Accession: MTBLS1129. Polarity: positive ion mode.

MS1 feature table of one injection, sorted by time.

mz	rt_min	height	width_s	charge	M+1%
457.401	6.02	1.0e4	4	1	26
61.008	6.02	6.9e3	174	-	-
566.322	6.02	6.5e3	3	-	-
330.117	6.02	3.8e3	3	-	-
588.320	6.02	2.6e3	2	-	-
255.232	6.02	2.3e3	3	-	-
457.397	6.02	9.3e3	3	-	-
321.623	6.02	8.9e3	3	2	36
271.656	6.02	8.0e3	3	1	23
621.283	6.02	5.7e3	3	-	-
73.532	6.02	4.0e3	176	-	-
313.635	6.02	3.7e3	2	2	47
628.290	6.02	3.3e3	3	1	29
147.035	6.02	3.1e3	29	-	-
546.345	6.02	2.7e3	3	-	-
431.313	6.02	2.3e3	3	-	-
437.373	6.02	2.1e3	3	-	-
539.316	6.02	2.1e3	2	2	66
327.075	6.03	4.0e3	3	1	22
761.583	6.05	3.3e3	7	-	-
436.282	6.05	3.2e3	4	-	-
282.907	6.06	3.6e3	4	-	-
239.966	6.06	7.4e3	4	-	-
229.142	6.06	3.4e3	3	-	-
272.933	6.07	6.8e3	18	-	-
289.153	6.07	2.7e3	2	-	-
231.907	6.09	4.6e3	20	-	-
245.914	6.09	2.0e3	15	-	-
266.247	6.10	2.6e3	3	-	-
437.195	6.10	2.4e3	12	1	30
330.335	6.10	9.5e3	2	1	21
606.558	6.10	2.2e3	5	-	-
282.903	6.11	3.5e3	20	-	-
386.325	6.11	2.6e3	3	1	35
448.339	6.11	5.3e3	3	1	26
573.172	6.11	2.9e3	3	-	-
239.969	6.12	7.5e3	3	-	-
235.169	6.12	7.5e3	3	-	-
370.356	6.12	6.3e3	50	-	-
790.555	6.12	2.9e3	49	1	44
371.265	6.12	2.7e3	21	-	-
168.023	6.12	3.0e3	19	-	-
255.945	6.13	1.1e4	5	-	-
332.328	6.13	8.2e3	3	1	27
215.092	6.13	5.0e3	192	-	-
256.954	6.13	3.3e3	15	-	-
508.338	6.13	3.2e3	3	1	23
239.966	6.13	7.5e3	10	1	18
165.046	6.13	4.1e3	63	-	-
236.999	6.13	3.4e3	9	-	-
528.305	6.13	2.9e3	3	-	-
257.975	6.13	2.3e3	3	-	-
129.980	6.14	2.8e3	1	-	-
484.275	6.14	1.2e4	3	1	35
454.292	6.14	1.1e4	3	-	-
365.133	6.14	8.2e3	3	1	23
298.349	6.14	2.3e3	4	-	-
273.955	6.14	2.3e3	3	-	-
313.273	6.15	8.5e3	3	1	21
278.027	6.15	2.1e3	12	-	-
246.623	6.15	2.8e3	4	-	-
455.290	6.15	2.3e3	3	-	-
570.355	6.15	2.2e3	3	-	-
268.301	6.16	3.3e3	3	-	-
462.295	6.16	7.1e3	3	1	21
286.310	6.16	6.0e3	4	-	-
580.291	6.17	1.1e4	3	1	30
279.233	6.17	9.2e3	2	-	-
597.281	6.17	3.6e3	3	1	36
301.633	6.17	2.6e3	3	2	45
309.623	6.17	7.0e3	3	2	30
496.567	6.17	5.1e3	2	-	-
276.650	6.17	4.5e3	3	-	-
473.249	6.17	3.9e3	3	-	-
125.083	6.17	3.9e3	3	-	-
240.099	6.17	3.5e3	2	-	-
317.192	6.17	3.3e3	2	-	-
435.292	6.17	3.0e3	3	1	44
336.220	6.17	2.4e3	3	-	-
301.637	6.18	2.6e3	3	2	45
237.125	6.18	2.5e3	3	-	-
413.271	6.18	2.3e3	7	-	-
255.010	6.18	2.1e3	1	-	-
229.139	6.20	3.6e3	13	-	-
255.942	6.20	1.0e4	3	-	-
125.086	6.20	3.9e3	17	-	-
236.999	6.20	3.0e3	4	-	-
339.288	6.21	1.2e4	5	-	-
126.989	6.21	4.3e3	39	-	-
217.104	6.21	4.0e3	6	-	-
502.291	6.21	3.8e3	6	1	24
475.214	6.21	3.1e3	6	-	-
359.237	6.21	2.2e3	4	-	-
257.979	6.21	2.2e3	6	-	-
301.076	6.22	3.6e3	91	-	-
790.553	6.22	2.7e3	5	-	-
259.631	6.22	4.7e3	5	2	24
758.568	6.22	3.0e3	56	-	-
790.560	6.23	2.8e3	7	-	-
257.975	6.23	2.3e3	8	-	-
